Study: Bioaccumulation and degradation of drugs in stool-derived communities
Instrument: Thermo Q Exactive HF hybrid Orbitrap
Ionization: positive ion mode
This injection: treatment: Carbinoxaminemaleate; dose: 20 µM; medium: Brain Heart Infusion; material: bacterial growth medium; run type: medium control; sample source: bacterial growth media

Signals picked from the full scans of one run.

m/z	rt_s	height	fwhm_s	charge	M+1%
374.2287	66	5.1e5	4	-	-
243.1486	66	5.0e5	6	-	-
492.1182	66	8.8e5	4	1	25
105.0662	66	8.3e5	5	-	-
526.1057	67	8.4e5	3	1	28
110.5220	67	3.8e5	9	-	-
234.0850	67	3.7e6	7	-	-
365.0910	67	4.2e5	5	-	-
212.1149	67	4.0e5	6	-	-
190.0976	67	3.9e5	9	-	-
154.0863	68	1.5e6	17	-	-
324.0643	68	1.3e6	5	-	-
84.0448	68	6.9e5	10	-	-
198.0874	68	6.7e5	5	-	-
214.1079	68	6.4e5	9	-	-
158.0813	68	4.4e6	4	1	8
247.1112	68	3.0e6	10	1	28
166.0976	68	2.9e6	38	-	-
153.0660	68	2.1e6	4	1	11
152.0707	68	1.4e6	8	1	10
176.0918	68	1.1e6	5	-	-
193.0585	68	1.1e6	4	-	-
116.1073	68	7.8e5	6	-	-
136.0429	68	5.2e5	6	-	-
279.0833	68	4.0e5	8	-	-
269.0930	68	3.7e5	9	-	-
173.1075	68	3.4e5	14	-	-
253.1180	68	8.1e5	15	-	-
404.1543	68	5.1e5	3	-	-
250.0590	68	3.9e5	7	-	-
123.0919	69	4.4e6	2	-	-
181.0795	69	7.1e5	10	-	-
251.1756	69	6.4e5	12	-	-
494.1341	69	5.2e5	10	-	-
72.0449	69	4.3e5	7	-	-
248.1008	70	2.1e6	7	1	15
312.0278	70	1.3e6	5	1	13
307.0489	70	1.2e6	6	-	-
233.1132	70	9.7e5	14	-	-
182.1005	70	8.4e5	8	-	-
213.0872	70	7.2e5	5	-	-
445.1809	70	4.7e5	4	-	-
371.2291	70	4.0e5	9	-	-
247.1001	70	3.9e5	7	-	-
271.1766	70	3.8e5	7	-	-
215.1179	70	1.7e6	8	-	-
129.0660	70	1.1e6	7	-	-
128.1072	70	1.0e6	11	-	-
423.1990	70	9.4e5	4	-	-
477.1182	70	9.3e5	4	1	21
107.0706	70	9.0e5	69	-	-
213.1002	70	7.4e5	7	-	-
235.0884	70	4.1e5	7	-	-
291.1565	70	3.7e5	8	-	-
100.0397	70	1.7e6	6	-	-
264.0747	70	3.9e5	7	-	-
117.0661	71	5.1e5	6	-	-
487.2304	71	4.6e5	5	-	-
230.1371	71	3.3e5	4	-	-
267.0775	71	3.6e6	8	1	12
61.2732	71	6.4e5	9	-	-
509.2121	71	5.1e5	6	-	-
61.2742	71	4.4e5	8	-	-
303.1485	71	3.8e5	9	-	-
282.1198	72	4.6e6	8	-	-
293.1133	72	2.4e6	7	1	19
250.1163	72	1.0e6	9	-	-
283.0515	72	9.9e5	7	-	-
298.1164	72	4.4e6	10	1	14
260.1057	72	1.4e6	8	-	-
290.1533	73	2.5e6	7	-	-
100.0760	73	2.1e6	29	-	-
156.1133	73	1.1e6	9	-	-
206.0561	73	7.0e5	5	-	-
263.1239	73	1.6e6	7	-	-
207.1242	73	7.9e5	40	-	-
376.0593	73	6.7e5	7	-	-
281.1859	73	6.2e5	5	-	-
283.1230	73	5.8e5	6	-	-
328.9156	73	4.8e5	17	-	-
222.0874	74	6.9e5	7	-	-
295.1112	74	6.1e5	10	-	-
231.0799	74	5.5e5	7	-	-
182.0926	74	4.4e5	7	-	-
537.5357	74	4.2e5	40	-	-
565.5667	74	4.0e5	43	1	44
139.1230	74	1.2e6	7	-	-
314.0902	74	9.5e5	9	1	25
214.1338	74	7.9e5	5	-	-
177.1387	74	7.5e5	6	-	-
321.1924	74	7.2e5	7	-	-
69.0328	74	5.1e5	8	-	-
278.1864	74	5.1e5	5	-	-
156.1384	74	4.3e5	22	-	-
323.1117	74	3.8e5	11	-	-
69.0340	74	3.6e5	8	-	-
301.1297	75	4.3e6	9	1	17
120.0810	75	2.5e6	9	1	8
211.1078	75	2.0e6	10	-	-
127.0391	75	1.7e6	7	-	-
160.0969	75	3.4e5	6	-	-
167.0897	75	3.3e5	11	-	-
239.1391	75	8.6e5	8	-	-
573.2436	75	4.6e5	8	-	-
333.2024	75	4.0e5	7	-	-
169.0584	76	2.2e6	5	1	7
229.1383	76	7.6e5	5	-	-
260.1122	76	4.9e5	5	-	-
311.0737	76	8.4e5	8	-	-
90.0554	77	2.2e6	10	-	-
242.0224	77	5.1e5	5	-	-
81.0174	77	2.5e6	2	-	-
132.0657	77	1.1e6	6	-	-
210.1238	77	3.3e5	17	-	-
140.0529	77	4.1e5	5	-	-
156.0656	77	3.9e5	10	-	-
344.0541	77	3.9e5	6	-	-
241.1547	78	2.3e6	8	1	11
230.1024	78	1.7e6	36	-	-
446.1959	78	1.3e6	13	-	-
195.1129	78	1.1e6	7	-	-
212.0916	78	5.1e5	18	-	-
227.0114	78	4.9e5	6	-	-
338.3418	78	4.8e5	30	-	-
263.1063	78	4.1e5	7	-	-
167.0638	78	3.9e5	5	-	-
146.0813	78	3.4e5	10	-	-
90.0554	78	2.3e6	9	-	-
168.0479	78	5.3e5	6	-	-
102.0553	78	4.3e5	16	-	-
216.9059	78	4.1e5	9	-	-
224.0919	79	6.9e5	9	-	-
223.1442	80	1.9e6	10	1	12
184.0969	80	6.4e5	10	-	-
144.0656	80	6.0e5	7	-	-
342.2026	80	4.8e6	14	1	19
86.0969	80	4.2e6	28	-	-
109.0763	80	2.6e6	24	-	-
181.1336	80	2.0e6	12	1	9
316.1868	80	1.4e6	19	-	-
251.1028	80	7.8e5	8	-	-
171.0846	80	7.4e5	8	-	-
364.1850	80	5.3e5	15	-	-
202.1066	80	3.9e5	11	-	-
228.0848	80	3.8e5	12	-	-
170.1540	80	3.6e5	9	-	-
159.0917	80	5.6e5	6	-	-
286.1762	80	4.5e5	16	-	-
338.1690	80	4.3e5	11	-	-
218.1540	80	4.1e5	46	-	-
81.0175	81	2.2e6	13	-	-
201.1023	81	2.1e6	8	-	-
201.1235	81	1.7e6	10	-	-
125.1075	81	8.4e5	6	-	-
115.0868	81	7.1e5	7	-	-
180.0880	81	5.6e5	7	-	-
143.0816	81	4.5e5	8	-	-
161.0922	82	3.0e6	5	1	7
72.0813	82	2.0e6	40	-	-
397.2448	82	8.9e5	10	-	-
252.1093	83	4.2e6	7	1	9
190.1075	83	1.7e6	8	1	11
322.0486	83	1.6e6	6	1	12
197.0922	83	1.2e6	7	1	22
136.0619	83	9.8e5	8	-	-
172.0969	83	7.4e5	15	-	-
507.1177	83	7.0e5	3	-	-
257.1134	83	5.4e5	8	-	-
223.1079	83	3.8e5	14	-	-
263.1027	83	3.5e5	5	-	-
363.0753	83	3.4e5	5	-	-
249.0846	83	7.3e5	4	-	-
268.1450	83	3.4e5	10	-	-
121.0650	83	3.4e5	8	-	-
169.1336	84	8.4e5	8	-	-
253.1912	84	4.5e5	13	-	-
273.1598	84	4.4e5	12	-	-
119.0898	84	4.2e5	20	-	-
228.1959	84	4.2e5	44	-	-
127.0610	84	3.9e5	2	-	-
453.2710	84	3.6e5	20	-	-
125.0711	84	4.3e6	22	1	7
316.1293	84	1.6e6	6	-	-
492.1180	84	1.0e6	5	1	22
193.1336	84	9.2e5	10	-	-
235.0882	84	5.8e5	7	-	-
212.0934	84	5.3e5	7	-	-
263.1504	84	5.0e5	12	-	-
222.0873	84	4.7e5	9	-	-
254.1025	84	4.5e5	5	-	-
142.0976	85	8.2e5	7	-	-
246.1126	85	1.3e6	10	-	-
390.2022	85	4.3e5	8	-	-
317.1330	85	3.8e5	5	-	-
413.2396	86	2.0e6	10	1	21
435.2216	86	1.5e6	9	1	26
430.2667	86	6.2e5	11	-	-
445.1809	86	5.2e5	5	-	-
196.0799	86	4.5e5	7	-	-
250.0590	86	7.7e5	7	-	-
150.0915	86	6.6e5	16	-	-
128.0820	87	2.9e6	7	-	-
213.1002	87	7.6e5	7	-	-
299.0325	87	4.5e5	7	-	-
203.1027	87	3.3e5	9	-	-
195.0765	87	4.8e6	8	-	-
240.0842	87	6.8e5	5	-	-
128.0456	87	3.7e5	5	-	-
215.1025	88	1.6e6	15	-	-
312.0278	88	1.1e6	7	1	15
110.0352	88	9.1e5	7	-	-
218.1024	89	4.4e6	5	1	9
125.0711	89	4.2e6	17	-	-
312.1343	89	1.9e6	12	1	11
248.1024	89	1.1e6	11	-	-
225.1598	89	1.1e6	12	1	17
222.0198	89	9.0e5	8	-	-
127.0616	89	7.8e5	7	-	-
572.3080	89	7.1e5	9	-	-
186.0761	89	6.8e5	12	-	-
307.1500	89	6.5e5	12	-	-
214.1073	89	5.6e5	9	-	-
417.1414	89	3.8e5	5	-	-
206.0458	89	1.9e6	7	-	-
395.1595	89	5.3e5	5	-	-
200.0918	90	1.4e6	13	-	-
178.0975	90	1.3e6	10	-	-
267.0775	90	1.2e6	10	1	12
127.0391	90	1.1e6	10	-	-
144.0656	90	4.3e5	10	-	-
104.1073	90	3.4e6	4	-	-
181.0608	90	1.1e6	7	-	-
218.0847	90	9.2e5	9	-	-
198.0874	92	6.4e5	7	-	-
104.1073	93	4.2e6	2	1	5
118.1229	93	1.7e6	7	-	-
142.1227	93	1.1e6	12	-	-
558.2924	93	4.1e5	6	1	45
428.1520	93	3.8e5	5	-	-
154.0499	93	3.5e5	6	-	-
130.0864	93	3.5e6	9	-	-
267.1453	93	3.0e6	7	1	13
154.0863	93	2.8e6	8	1	10
154.0976	93	1.9e6	5	-	-
194.1541	93	1.8e6	54	-	-
181.0972	93	1.6e6	7	1	15
332.2003	93	1.1e6	4	1	20
290.1534	93	1.1e6	6	-	-
426.1907	93	8.7e5	4	1	19
287.1636	93	6.7e5	6	-	-
134.0965	93	5.1e5	5	-	-
71.0861	93	4.8e5	7	-	-
229.1219	93	4.6e5	5	-	-
202.1802	93	4.3e5	16	-	-
151.1231	93	4.1e5	7	-	-
61.2732	93	4.1e5	7	-	-
174.0762	93	3.4e5	9	-	-
196.0970	93	3.4e5	9	-	-
191.0486	93	3.1e6	6	1	8
145.0761	93	1.7e6	5	-	-
366.1849	93	8.8e5	4	1	25
130.1228	93	8.3e5	7	-	-
224.9958	93	5.5e5	9	-	-
204.0867	93	4.7e5	9	-	-
305.1529	93	3.9e5	4	-	-
269.1608	93	3.5e5	8	-	-
230.0483	94	1.4e6	6	1	17
273.1236	94	5.3e5	5	-	-
256.1181	94	3.7e5	9	-	-
433.1753	94	3.6e5	4	-	-
98.0968	94	1.4e6	6	-	-
121.0763	95	2.0e6	4	1	10
144.1020	95	9.9e5	10	-	-
439.2554	95	5.4e5	9	1	30
235.1078	95	4.1e5	6	-	-
323.1240	95	3.5e5	6	-	-
374.2287	95	3.4e5	10	-	-
94.0655	95	4.1e6	3	1	9
319.1185	95	3.4e6	3	1	11
81.0175	95	1.8e6	17	-	-
225.1234	95	1.1e6	7	-	-
138.0914	95	8.5e5	7	-	-
623.3403	95	7.8e5	7	1	39
239.1755	95	6.8e5	12	-	-
380.1501	95	1.2e6	3	1	20
101.1077	95	1.2e6	7	-	-
248.1127	95	6.0e5	9	-	-
215.9955	95	5.4e5	4	-	-
316.1499	95	4.9e5	7	-	-
202.1439	95	4.2e5	9	-	-
310.1762	95	3.8e5	7	-	-
211.1078	96	1.9e6	4	1	10
237.1598	96	1.5e6	7	1	17
361.1735	96	5.3e5	3	-	-
250.1287	96	4.6e5	8	-	-
148.0969	96	3.5e6	9	1	6
136.0316	96	1.4e6	2	-	-
257.1284	96	7.7e5	7	-	-
360.2131	96	7.2e5	9	-	-
350.1692	96	4.4e5	6	-	-
463.2415	97	2.1e6	4	1	22
136.0901	97	1.8e6	4	-	-
195.1493	97	1.6e6	7	-	-
570.3139	97	1.1e6	4	1	38
136.0520	97	1.1e6	4	-	-
209.1285	97	1.0e6	9	-	-
417.0958	97	7.9e5	4	-	-
259.1442	97	7.8e5	12	-	-
228.1343	97	6.8e5	7	-	-
364.2231	97	6.1e5	4	-	-
185.0922	97	6.0e5	8	-	-
188.1646	97	5.5e5	9	-	-
287.0698	97	5.1e5	6	-	-
345.2136	97	5.0e5	7	-	-
236.1647	97	4.8e5	4	-	-
288.1918	97	4.1e5	4	-	-
487.2669	97	4.0e5	5	-	-
136.0492	97	3.8e5	4	-	-
383.1676	97	3.6e5	5	-	-
449.2763	97	3.6e5	4	-	-
141.1023	97	2.8e6	6	1	11
140.0820	97	2.0e6	5	-	-
232.1446	97	9.0e5	7	-	-
284.1606	97	8.2e5	7	-	-
271.1661	97	7.8e5	11	-	-
374.1747	97	6.5e5	5	-	-
230.1400	97	6.1e5	18	-	-
265.1174	97	5.5e5	7	-	-
60.7838	97	4.2e5	5	-	-
212.1282	97	1.1e6	9	-	-
539.1802	97	6.8e5	6	-	-
154.1057	97	5.7e5	7	-	-
60.7829	97	5.5e5	6	-	-
245.1392	97	5.4e5	5	-	-
384.0854	97	5.2e5	8	-	-
508.2469	97	3.4e5	6	-	-
331.2241	97	3.4e5	6	-	-
338.0799	98	1.3e6	6	-	-
343.0589	98	1.0e6	6	-	-
119.0354	98	1.0e6	7	-	-
116.1072	98	5.5e5	10	-	-
275.1604	98	5.5e5	9	-	-
117.0661	98	4.3e5	6	-	-
293.1471	98	3.8e5	3	-	-
98.0717	98	3.3e5	6	-	-
315.1452	98	1.3e6	6	-	-
227.1503	98	1.1e6	6	-	-
235.9868	98	7.9e5	4	-	-
155.1179	98	7.7e5	6	-	-
158.0925	98	5.4e5	4	-	-
379.1064	98	4.3e5	6	-	-
166.0726	98	3.5e5	4	-	-
84.0812	99	2.9e6	14	-	-
195.1130	99	1.8e6	4	-	-
507.2430	99	1.3e6	4	-	-
165.1023	99	1.1e6	10	1	12
136.5076	99	6.1e5	4	-	-
376.1867	99	5.6e5	7	-	-
135.6184	99	5.5e5	4	-	-
103.0546	99	5.3e5	3	-	-
457.2659	99	5.2e5	10	-	-
538.3237	99	3.9e5	4	-	-
354.1345	99	3.5e6	3	1	18
277.0133	99	1.1e6	5	-	-
428.2142	99	9.7e5	3	1	28
482.1334	99	4.7e5	2	-	-
352.1731	99	4.1e5	4	-	-
328.9156	99	4.1e5	13	-	-
222.1126	99	4.1e6	7	1	12
179.1180	99	9.3e5	13	-	-
340.1692	99	8.3e5	3	-	-
171.1128	99	6.8e5	7	-	-
285.1440	99	6.4e5	6	-	-
541.1233	99	6.0e5	3	-	-
536.3081	99	4.6e5	7	-	-
302.1711	99	4.0e5	12	-	-
136.0671	100	3.2e6	6	-	-
97.0764	100	3.2e6	5	-	-
229.1183	100	2.2e6	8	-	-
379.1726	100	2.1e6	2	1	20
136.0699	100	1.7e6	5	-	-
258.1350	100	1.3e6	2	-	-
241.0618	100	1.1e6	3	-	-
211.1442	100	8.9e5	13	-	-
113.1076	100	7.7e5	8	-	-
115.0868	100	7.2e5	4	-	-
136.0738	100	6.3e5	5	-	-
340.0228	100	5.8e5	4	-	-
70.0656	100	4.4e5	17	-	-
208.0694	100	3.9e5	2	-	-
96.0447	100	3.8e5	13	-	-
345.0017	100	1.2e6	4	1	17
281.0333	100	6.0e5	4	-	-
267.1705	100	5.8e5	8	-	-
264.1377	100	4.7e5	3	-	-
415.1977	100	4.4e5	5	-	-
286.0120	100	4.3e5	3	-	-
169.0608	101	2.1e6	4	1	12
175.0017	101	1.2e6	3	-	-
245.0769	101	8.6e5	4	-	-
